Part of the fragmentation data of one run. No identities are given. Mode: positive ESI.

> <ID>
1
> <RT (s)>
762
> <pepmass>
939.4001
<159.1209, 36>|<221.1152, 47>
<491.2592, 98>|<492.2739, 40>
<493.2636, 41>|<521.2956, 34>
<771.4211, 82>|<771.5043, 999>
<772.5045, 669>|<773.5046, 164>

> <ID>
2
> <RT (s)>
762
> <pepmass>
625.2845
<331.9530, 29>|<393.9718, 37>
<413.9750, 34>|<415.9702, 26>
<455.9871, 29>|<475.9941, 41>
<477.9903, 71>|<540.0068, 158>
<541.0072, 44>|<558.0174, 57>
<622.0288, 999>|<623.0315, 329>

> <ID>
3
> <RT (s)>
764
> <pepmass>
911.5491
<655.3373, 999>|<657.3361, 333>
<660.3640, 325>|<745.3978, 444>
<747.4913, 407>|<769.4835, 370>
<771.4335, 357>|<771.5201, 921>
<772.4755, 506>

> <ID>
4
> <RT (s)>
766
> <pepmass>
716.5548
<107.0831, 90>|<111.0777, 48>
<119.0787, 57>|<121.0979, 86>
<123.0421, 81>|<135.1165, 53>
<147.1161, 62>|<149.1253, 61>
<169.0265, 80>|<184.0703, 56>
<252.2667, 48>|<262.2545, 136>
<264.2448, 48>|<264.2680, 143>
<265.2639, 50>|<267.1169, 52>
<272.2547, 201>|<275.1986, 72>
<282.2814, 435>|<283.2712, 75>
<292.1937, 45>|<300.2935, 81>
<497.2758, 97>|<508.4049, 50>
<518.4896, 214>|<519.4891, 80>
<536.5044, 999>|<537.5117, 324>
<538.4929, 79>|<554.5111, 227>
<555.5131, 120>|<556.5154, 47>
<587.4490, 55>|<588.4716, 63>
<589.4523, 45>|<603.4725, 91>

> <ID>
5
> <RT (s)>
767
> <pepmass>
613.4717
<95.0848, 304>|<107.0841, 397>
<109.0986, 373>|<119.0845, 546>
<121.1003, 304>|<123.1158, 358>
<131.0827, 304>|<133.1002, 588>
<135.1154, 599>|<145.1004, 591>
<147.1172, 387>|<149.1311, 292>
<159.1166, 512>|<161.1307, 499>
<163.1466, 248>|<173.1318, 460>
<174.1366, 238>|<175.1479, 286>
<187.1480, 372>|<189.1617, 235>
<191.1762, 200>|<199.1499, 287>
<201.1614, 239>|<231.2098, 249>
<243.2128, 320>|<259.2047, 672>
<261.2224, 999>|<333.2403, 379>
<335.2593, 948>|<336.2620, 239>
<337.2720, 514>|<341.2812, 201>
<521.4346, 330>|<539.4480, 242>
<595.4719, 616>|<596.4764, 254>

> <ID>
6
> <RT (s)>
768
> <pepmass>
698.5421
<250.2521, 62>|<256.2639, 31>
<262.2523, 999>|<263.2560, 193>
<280.2645, 135>|<281.2656, 25>
<488.4810, 25>|<500.4819, 35>
<518.4938, 86>|<519.4976, 37>
<680.5397, 23>

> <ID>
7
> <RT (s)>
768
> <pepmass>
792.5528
<95.0802, 24>|<97.1011, 27>
<105.0650, 29>|<107.0860, 56>
<109.1022, 56>|<119.0842, 32>
<121.1016, 66>|<131.0871, 40>
<135.1148, 53>|<145.1012, 25>
<147.1150, 40>|<149.1303, 25>
<159.1163, 73>|<161.1366, 33>
<163.1526, 20>|<175.1478, 34>
<177.1643, 21>|<184.0708, 46>
<243.2049, 24>|<244.2181, 26>
<259.2069, 56>|<261.2208, 228>
<262.2237, 41>|<280.2288, 21>
<317.2398, 29>|<333.2386, 29>
<335.1903, 36>|<335.2578, 999>
<336.2608, 195>|<337.2728, 64>
<338.2688, 21>|<519.2947, 100>
<595.4757, 113>|<596.4706, 27>
<613.4872, 67>|<614.4772, 25>

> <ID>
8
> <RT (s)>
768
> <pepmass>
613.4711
<95.0844, 311>|<107.0840, 240>
<109.1000, 426>|<119.0834, 176>
<121.1001, 295>|<123.1152, 178>
<131.0839, 259>|<133.0999, 377>
<135.1156, 354>|<137.1312, 179>
<145.1000, 328>|<147.1158, 384>
<149.1317, 370>|<159.1164, 343>
<161.1320, 342>|<163.1475, 192>
<173.1319, 400>|<175.1471, 284>
<185.1313, 164>|<187.1461, 245>
<189.1620, 224>|<201.1633, 211>
<241.1925, 192>|<243.2104, 195>
<259.2051, 467>|<261.2213, 729>
<262.2237, 158>|<273.2226, 162>
<333.2411, 327>|<335.2573, 999>
<336.2617, 191>|<337.2732, 431>
<521.4335, 296>|<539.4446, 227>
<595.4717, 434>|<596.4746, 243>

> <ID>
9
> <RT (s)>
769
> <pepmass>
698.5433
<250.2518, 71>|<256.2635, 40>
<262.2522, 999>|<263.2563, 177>
<280.2630, 151>|<281.2686, 24>
<500.4833, 30>|<518.4922, 67>
<519.5001, 33>|<573.4862, 20>
<680.5462, 29>

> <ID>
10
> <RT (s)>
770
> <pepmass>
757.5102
<91.0528, 163>|<93.0667, 172>
<95.0867, 183>|<105.0698, 226>
<107.0858, 269>|<109.1001, 296>
<117.0647, 168>|<119.0835, 249>
<121.1016, 218>|<123.0815, 175>
<131.0857, 169>|<133.0994, 306>
<135.1152, 365>|<137.0567, 234>
<145.0992, 311>|<147.1151, 551>
<159.1137, 305>|<161.1337, 293>
<173.1300, 244>|<184.0735, 829>
<189.1180, 162>|<199.1449, 242>
<215.1419, 248>|<259.2051, 179>
<261.2189, 431>|<277.2123, 187>
<293.2129, 441>|<303.2313, 174>
<319.2262, 165>|<331.2626, 188>
<335.2567, 999>|<369.2397, 239>
<387.2501, 306>|<461.2870, 172>
<628.4613, 221>|<629.4666, 344>

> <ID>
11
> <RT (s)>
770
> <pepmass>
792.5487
<95.0813, 22>|<107.0826, 21>
<109.0982, 36>|<123.1126, 30>
<135.1159, 27>|<147.1161, 25>
<149.1303, 25>|<159.1212, 29>
<161.1347, 33>|<163.1506, 29>
<173.1319, 43>|<184.0727, 70>
<241.1886, 25>|<243.2089, 28>
<259.2054, 41>|<261.2203, 194>
<317.2429, 32>|<333.2407, 60>
<335.2568, 999>|<336.2608, 204>
<337.2695, 92>|<519.2902, 96>
<595.4751, 79>|<596.4753, 42>
<613.4760, 45>|<614.4885, 29>

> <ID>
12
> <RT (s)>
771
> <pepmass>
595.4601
<135.1139, 53>|<139.1151, 32>
<145.1001, 52>|<149.1312, 56>
<155.1070, 35>|<159.1160, 40>
<245.1599, 42>|<282.2816, 92>
<283.2631, 39>|<309.3249, 205>
<310.3108, 999>|<311.3120, 241>
<312.3293, 87>|<313.3189, 43>
<327.3368, 195>|<328.3441, 64>
<340.3622, 35>|<539.4547, 73>

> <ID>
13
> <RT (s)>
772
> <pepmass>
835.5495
<91.0539, 50>|<95.0875, 42>
<97.1038, 39>|<102.0731, 42>
<121.0992, 63>|<135.1172, 72>
<145.1009, 65>|<147.1151, 39>
<149.1277, 69>|<161.1306, 73>
<163.1463, 39>|<173.1312, 73>
<177.1253, 40>|<178.1714, 36>
<184.0771, 69>|<215.1749, 41>
<217.1990, 41>|<224.1518, 44>
<233.1962, 59>|<241.1911, 39>
<243.2090, 83>|<259.2084, 45>
<260.2041, 67>|<261.2202, 150>
<262.2208, 95>|<289.2094, 42>
<329.1642, 37>|<335.2593, 999>
<336.2617, 144>|<337.2623, 133>
<557.4231, 37>|<575.5144, 72>
<595.4810, 79>|<596.4734, 52>
<613.4799, 66>|<835.5566, 66>

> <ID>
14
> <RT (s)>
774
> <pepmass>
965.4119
<519.2921, 119>|<520.2925, 54>
<797.3608, 24>|<797.4283, 58>
<797.5153, 999>|<798.3605, 26>
<798.4416, 23>|<798.5197, 336>
<799.5156, 101>

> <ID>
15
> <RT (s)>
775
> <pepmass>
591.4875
<93.0690, 71>|<95.0852, 105>
<99.0448, 72>|<109.1017, 60>
<115.0724, 46>|<119.0818, 102>
<121.1005, 54>|<135.1161, 101>
<139.1030, 52>|<145.1021, 107>
<149.1308, 65>|<159.1185, 90>
<163.1457, 79>|<167.1048, 47>
<187.1478, 103>|<239.2318, 65>
<243.1778, 63>|<243.2059, 126>
<244.2079, 45>|<257.2474, 53>
<261.2229, 487>|<262.2209, 118>
<275.2580, 46>|<309.3199, 104>
<310.3088, 616>|<311.3112, 138>
<313.2719, 999>|<314.2730, 220>
<315.2789, 60>|<317.2521, 48>
<327.3306, 156>|<335.2554, 492>
<336.2602, 204>|<573.4781, 103>
<574.4942, 49>|<589.4439, 68>

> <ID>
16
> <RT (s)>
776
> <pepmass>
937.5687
<313.2666, 117>|<314.2658, 76>
<336.2620, 98>|<365.0984, 69>
<497.3059, 103>|<519.2935, 76>
<659.3622, 999>|<660.3674, 297>
<681.3480, 495>|<682.3521, 165>
<775.5342, 260>|<776.5293, 69>
<797.5112, 395>|<798.5211, 155>

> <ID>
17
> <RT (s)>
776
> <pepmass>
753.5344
<95.0874, 41>|<96.0901, 35>
<109.0977, 35>|<121.0998, 52>
<123.1134, 67>|<133.0965, 33>
<147.1136, 54>|<149.1302, 77>
<173.1298, 45>|<177.1496, 31>
<184.0722, 93>|<187.1539, 31>
<239.2383, 93>|<243.2093, 82>
<257.2445, 78>|<259.2089, 29>
<261.2195, 252>|<262.2216, 49>
<293.2067, 36>|<311.2542, 34>
<313.2716, 999>|<314.2788, 160>
<317.2461, 55>|<335.2573, 592>
<336.2653, 123>|<337.2676, 30>
<351.2247, 43>|<387.2585, 37>
<443.2741, 35>|<573.4828, 101>
<574.4857, 38>|<575.4937, 34>
<625.4330, 30>|<627.4525, 56>
<628.4552, 98>|<735.5300, 29>

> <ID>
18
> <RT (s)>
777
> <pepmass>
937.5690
<313.2715, 131>|<335.2623, 107>
<347.0945, 99>|<659.3607, 907>
<660.3657, 338>|<661.3669, 112>
<681.3455, 999>|<682.3483, 327>
<775.5271, 221>|<776.5418, 112>

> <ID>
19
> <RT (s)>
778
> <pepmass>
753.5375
<95.0854, 31>|<107.0824, 35>
<109.0985, 69>|<121.0987, 56>
<123.1149, 31>|<131.0831, 44>
<133.1000, 39>|<135.1160, 63>
<150.1344, 26>|<161.1296, 51>
<163.1485, 46>|<173.1363, 44>
<175.1486, 25>|<184.0684, 24>
<201.1588, 24>|<239.2377, 57>
<243.2087, 76>|<257.2471, 52>
<261.2205, 276>|<262.2247, 40>
<279.2270, 25>|<285.2281, 28>
<313.2749, 999>|<314.2783, 198>
<317.2523, 33>|<335.2579, 537>
<336.2622, 88>|<345.2405, 47>
<351.2335, 25>|<353.2715, 32>
<369.2441, 26>|<573.4863, 85>
<574.4966, 42>|<627.4626, 28>
<629.4780, 23>|<735.5472, 30>

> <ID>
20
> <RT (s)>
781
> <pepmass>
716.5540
<252.2682, 209>|<253.2715, 34>
<264.2681, 999>|<265.2714, 212>
<272.2583, 42>|<282.2798, 141>
<283.2820, 29>|<293.2098, 33>
<506.4915, 64>|<507.4947, 21>
<518.4891, 163>|<519.4930, 84>
<520.5095, 49>|<536.5056, 68>
<537.5023, 26>|<603.4598, 28>
<698.5665, 22>

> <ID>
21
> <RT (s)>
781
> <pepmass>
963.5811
<109.0977, 167>|<313.2750, 208>
<335.2545, 244>|<336.2651, 210>
<339.2737, 155>|<683.3619, 999>
<684.3652, 373>|<685.3751, 132>

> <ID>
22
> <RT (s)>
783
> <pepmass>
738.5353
<109.0631, 110>|<111.0451, 144>
<121.0852, 111>|<123.0386, 138>
<130.0988, 113>|<135.1170, 114>
<137.0569, 178>|<144.0949, 123>
<169.0944, 121>|<179.1122, 114>
<195.1110, 135>|<261.2109, 137>
<263.2339, 151>|<277.1814, 247>
<277.2158, 185>|<299.2643, 147>
<313.2846, 135>|<333.2298, 161>
<335.2576, 131>|<342.2752, 110>
<347.2141, 147>|<438.1866, 133>
<461.2774, 147>|<625.4407, 999>
<626.4457, 432>|<627.4612, 352>
<736.5355, 217>

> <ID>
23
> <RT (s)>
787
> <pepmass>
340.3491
<91.0506, 631>|<93.0717, 999>
<94.0740, 439>|<102.0910, 490>
<107.0826, 777>|<109.0988, 878>
<111.0782, 792>|<112.1171, 439>
<114.0867, 525>|<121.0982, 555>
<125.0930, 580>|<128.1076, 494>
<135.1167, 424>|<142.1204, 565>
<149.1286, 717>|<163.1469, 853>
<177.1597, 646>|<254.2518, 394>
<267.1574, 419>|<321.3182, 520>
<338.3351, 464>

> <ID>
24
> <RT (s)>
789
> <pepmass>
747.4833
<148.9963, 729>|<165.1270, 156>
<184.0736, 999>|<263.2315, 171>
<421.2464, 166>|<469.2755, 205>
<493.2747, 475>|<494.2780, 242>
<495.2839, 296>|<574.4854, 183>
<599.5031, 203>|<600.5093, 185>
<604.4672, 167>|<621.4816, 574>
<622.4830, 169>|<633.4576, 432>
<634.4477, 323>|<635.4775, 203>

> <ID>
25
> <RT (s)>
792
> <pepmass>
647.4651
<173.1397, 179>|<195.0999, 195>
<313.2757, 387>|<335.2164, 999>
<336.2242, 324>|<391.2527, 255>
<392.2479, 249>|<537.2771, 210>
<645.4847, 350>

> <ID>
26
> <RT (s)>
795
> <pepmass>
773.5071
<109.0328, 147>|<115.0077, 142>
<117.0951, 155>|<184.0751, 541>
<195.0046, 169>|<203.1842, 231>
<222.1100, 155>|<249.1752, 153>
<277.1791, 999>|<278.1832, 178>
<337.1148, 178>|<337.2649, 149>
<351.2178, 182>|<354.2610, 144>
<493.2444, 155>|<493.2796, 251>
<495.2849, 406>|<519.2952, 464>
<521.3158, 260>|<613.4372, 262>
<659.4929, 215>|<770.4815, 155>

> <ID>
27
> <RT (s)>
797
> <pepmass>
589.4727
<91.0537, 106>|<93.0705, 139>
<95.0828, 237>|<107.0835, 303>
<109.0998, 359>|<121.1001, 194>
<131.0853, 159>|<133.1003, 125>
<135.1164, 217>|<137.0945, 106>
<137.1287, 201>|<145.0986, 115>
<149.1322, 224>|<161.1320, 112>
<163.1509, 111>|<173.1343, 185>
<189.1601, 123>|<219.2102, 248>
<237.2211, 225>|<243.2102, 185>
<261.2209, 601>|<262.2213, 161>
<293.2072, 105>|<311.2565, 999>
<312.2646, 166>|<317.2527, 155>
<335.2563, 832>|<336.2598, 243>
<337.2689, 125>|<497.4285, 123>
<515.4518, 142>|<516.4509, 106>
<571.4695, 439>|<572.4522, 126>
<572.4772, 130>|<589.4813, 829>

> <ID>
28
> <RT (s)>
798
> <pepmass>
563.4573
<93.0692, 79>|<95.0827, 120>
<107.0848, 131>|<109.0986, 68>
<121.1001, 154>|<123.1156, 79>
<131.0792, 87>|<133.0992, 102>
<135.0826, 63>|<135.1155, 196>
<136.1172, 75>|<137.0938, 71>
<137.1298, 60>|<145.0959, 92>
<147.1199, 84>|<149.1330, 71>
<159.1182, 141>|<163.1079, 111>
<164.1227, 62>|<173.1309, 189>
<174.1369, 107>|<177.1244, 64>
<205.1968, 109>|<215.1772, 760>
<216.1803, 137>|<233.1888, 439>
<234.1937, 121>|<239.2378, 133>
<257.2457, 99>|<282.2810, 98>
<307.2277, 406>|<308.2300, 211>
<313.2715, 999>|<314.2773, 297>
<545.4659, 64>|<561.4047, 84>

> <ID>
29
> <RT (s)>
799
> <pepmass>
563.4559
<95.0852, 57>|<105.0681, 54>
<107.0839, 60>|<109.0993, 108>
<111.0802, 49>|<117.0701, 47>
<119.0793, 36>|<121.0984, 134>
<123.1149, 84>|<131.0840, 111>
<133.0993, 106>|<135.1143, 307>
<145.1003, 102>|<147.1146, 105>
<149.1314, 182>|<159.1153, 129>
<173.1308, 101>|<187.1484, 35>
<189.1627, 57>|<205.1942, 133>
<215.1780, 669>|<216.1825, 97>
<233.1900, 529>|<234.1936, 135>
<239.2376, 86>|<240.2423, 37>
<251.2099, 33>|<257.2469, 68>
<307.2264, 528>|<308.2283, 144>
<313.2138, 30>|<313.2733, 999>
<314.2754, 230>|<315.2822, 42>
<545.4583, 52>|<546.4584, 51>

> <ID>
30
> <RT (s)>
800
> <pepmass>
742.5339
<117.0948, 68>|<119.0804, 52>
<121.0998, 128>|<127.0416, 46>
<131.0865, 110>|<133.1010, 57>
<135.1173, 74>|<137.0515, 50>
<137.1324, 53>|<149.1241, 104>
<159.1139, 55>|<165.1274, 47>
<173.1319, 58>|<184.0719, 44>
<185.0457, 65>|<205.1918, 70>
<215.1757, 195>|<233.1879, 317>
<234.1945, 66>|<239.2342, 133>
<257.2457, 94>|<258.2530, 46>
<273.2127, 59>|<291.2141, 55>
<307.1844, 90>|<307.2269, 999>
<308.2345, 190>|<313.2735, 963>
<314.2761, 238>|<321.1299, 49>
<497.3291, 46>|<545.4574, 168>
<546.4689, 69>|<629.4711, 216>
<630.4927, 46>|<633.4490, 78>

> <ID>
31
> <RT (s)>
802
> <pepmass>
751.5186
<107.0850, 154>|<121.0974, 74>
<131.0835, 74>|<133.0954, 83>
<135.1178, 72>|<147.1148, 70>
<148.9962, 76>|<149.1312, 154>
<151.1483, 72>|<159.1193, 104>
<161.1321, 174>|<173.1392, 83>
<189.1176, 65>|<199.1450, 70>
<215.1718, 63>|<243.2083, 59>
<261.2217, 180>|<263.2314, 60>
<307.2240, 208>|<309.2374, 60>
<311.2567, 402>|<312.2675, 141>
<335.2601, 537>|<336.2592, 121>
<339.2904, 128>|<417.2745, 68>
<491.2552, 110>|<492.2642, 164>
<498.3175, 146>|<571.4769, 76>
<625.4545, 124>|<648.4260, 102>
<747.4922, 100>|<748.4068, 73>
<748.5042, 999>|<749.5051, 461>

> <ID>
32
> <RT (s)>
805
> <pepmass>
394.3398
<109.1019, 276>|<133.0896, 474>
<134.0947, 999>|<135.0977, 538>
<210.0317, 250>|<322.2520, 641>
<323.2617, 474>

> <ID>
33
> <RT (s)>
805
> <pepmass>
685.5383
<79.0525, 466>|<173.1263, 516>
<191.8575, 500>|<222.9924, 444>
<237.2160, 433>|<243.2061, 555>
<260.2119, 438>|<311.2571, 999>
<312.2653, 550>|<317.2537, 722>
<572.4614, 694>|<573.4703, 444>

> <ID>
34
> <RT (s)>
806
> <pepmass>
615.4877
<95.0848, 219>|<107.0838, 269>
<109.0991, 324>|<121.1004, 212>
<123.1148, 298>|<131.0849, 191>
<133.0970, 171>|<135.1154, 422>
<145.1009, 215>|<147.1177, 196>
<149.1323, 272>|<161.1306, 193>
<163.1464, 225>|<173.1317, 270>
<175.1468, 155>|<185.1322, 155>
<187.1476, 265>|<189.1594, 168>
<191.1761, 164>|<203.1796, 198>
<205.1936, 157>|<213.1541, 156>
<215.1786, 150>|<243.2099, 228>
<259.2068, 186>|<261.2209, 728>
<263.2378, 213>|<335.2575, 601>
<336.2599, 241>|<337.2746, 999>
<338.2755, 217>|<517.3864, 151>
<523.4474, 265>|<541.4648, 286>
<597.4878, 501>|<598.4906, 290>

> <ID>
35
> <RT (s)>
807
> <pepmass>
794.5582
<95.0689, 41>|<97.0990, 57>
<107.0874, 51>|<109.0995, 60>
<119.0842, 38>|<121.0985, 45>
<123.1141, 107>|<131.0863, 44>
<145.0997, 38>|<147.1167, 81>
<149.1326, 90>|<151.1471, 54>
<159.1133, 45>|<161.1326, 73>
<165.1672, 67>|<173.1273, 40>
<177.1661, 38>|<189.1616, 56>
<233.1737, 40>|<245.2286, 41>
<261.2222, 193>|<262.2224, 49>
<263.2329, 81>|<287.2382, 40>
<335.2594, 856>|<336.2623, 189>
<337.2742, 999>|<338.2754, 250>
<339.2572, 51>|<339.2867, 63>
<519.2921, 85>|<521.3055, 94>
<523.4401, 49>|<597.4824, 86>
<598.4941, 112>|<615.4919, 99>

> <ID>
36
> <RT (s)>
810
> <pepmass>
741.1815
<147.0634, 59>|<149.0436, 156>
<167.0539, 377>|<168.0532, 51>
<169.0512, 39>|<207.0309, 86>
<221.0859, 83>|<225.0401, 238>
<239.0963, 406>|<240.0899, 91>
<266.9981, 49>|<281.0517, 212>
<282.0480, 52>|<283.0510, 47>
<285.0082, 121>|<299.0618, 999>
<300.0632, 231>|<301.0602, 65>
<304.2617, 100>|<306.2790, 107>
<337.2740, 46>|<341.0171, 156>
<343.0022, 57>|<344.9756, 155>
<345.9750, 80>|<346.9715, 44>
<355.0735, 169>|<356.0698, 49>
<359.0287, 445>|<360.0288, 219>
<361.0254, 121>|<415.0352, 154>
<416.0373, 126>|<417.0369, 48>
<429.0872, 80>|<629.4847, 57>

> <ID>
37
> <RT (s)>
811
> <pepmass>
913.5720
<124.0846, 438>|<313.2672, 471>
<657.3392, 999>|<659.3516, 452>
<751.5169, 401>

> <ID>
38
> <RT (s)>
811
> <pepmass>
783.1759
<184.0728, 999>|<185.0762, 65>
<299.0599, 26>|<300.0595, 20>
<301.0547, 26>|<355.0741, 23>
<356.0695, 26>|<357.0671, 69>
<358.0685, 35>|<359.0713, 28>
<361.0249, 26>|<363.0212, 22>
<373.1049, 24>|<781.1875, 679>
<783.1852, 400>

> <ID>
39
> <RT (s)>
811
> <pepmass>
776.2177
<149.0428, 60>|<167.0547, 114>
<223.0634, 314>|<224.0652, 64>
<225.0429, 139>|<226.0452, 30>
<239.0957, 30>|<266.9978, 55>
<281.0513, 126>|<282.0472, 37>
<285.0092, 304>|<286.0108, 70>
<287.0049, 48>|<297.0828, 71>
<299.0606, 517>|<300.0620, 127>
<301.0576, 46>|<303.0172, 40>
<341.0172, 79>|<344.9739, 32>
<355.0694, 999>|<356.0704, 263>
<357.0663, 178>|<359.0274, 427>
<360.0304, 118>|<361.0267, 75>
<371.1019, 223>|<372.1013, 60>
<373.0863, 84>|<415.0355, 44>
<416.0389, 27>|<429.0872, 163>
<430.0878, 79>|<431.0879, 33>
<445.1204, 45>|<446.1190, 30>

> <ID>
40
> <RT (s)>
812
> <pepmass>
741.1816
<147.0659, 55>|<149.0447, 150>
<167.0549, 319>|<168.0546, 48>
<221.0841, 82>|<223.0741, 34>
<225.0420, 227>|<226.0425, 36>
<239.0948, 304>|<240.0944, 63>
<262.2537, 61>|<281.0509, 190>
<282.0502, 40>|<283.0356, 41>
<285.0099, 93>|<286.0078, 36>
<299.0603, 999>|<300.0632, 226>
<301.0580, 134>|<304.2614, 39>
<326.9669, 42>|<341.0186, 99>
<343.0042, 33>|<344.9766, 176>
<345.9743, 42>|<355.0718, 104>
<356.0708, 48>|<357.0622, 40>
<359.0267, 490>|<360.0280, 146>
<361.0281, 91>|<415.0397, 193>
<416.0336, 73>|<417.0367, 63>
<429.0895, 51>|<629.4695, 40>

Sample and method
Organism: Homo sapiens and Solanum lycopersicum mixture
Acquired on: maXis
Material: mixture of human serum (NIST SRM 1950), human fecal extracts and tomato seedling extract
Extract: 70/30 methanol/water, SPE Oasis HLB
Serum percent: 0
Project: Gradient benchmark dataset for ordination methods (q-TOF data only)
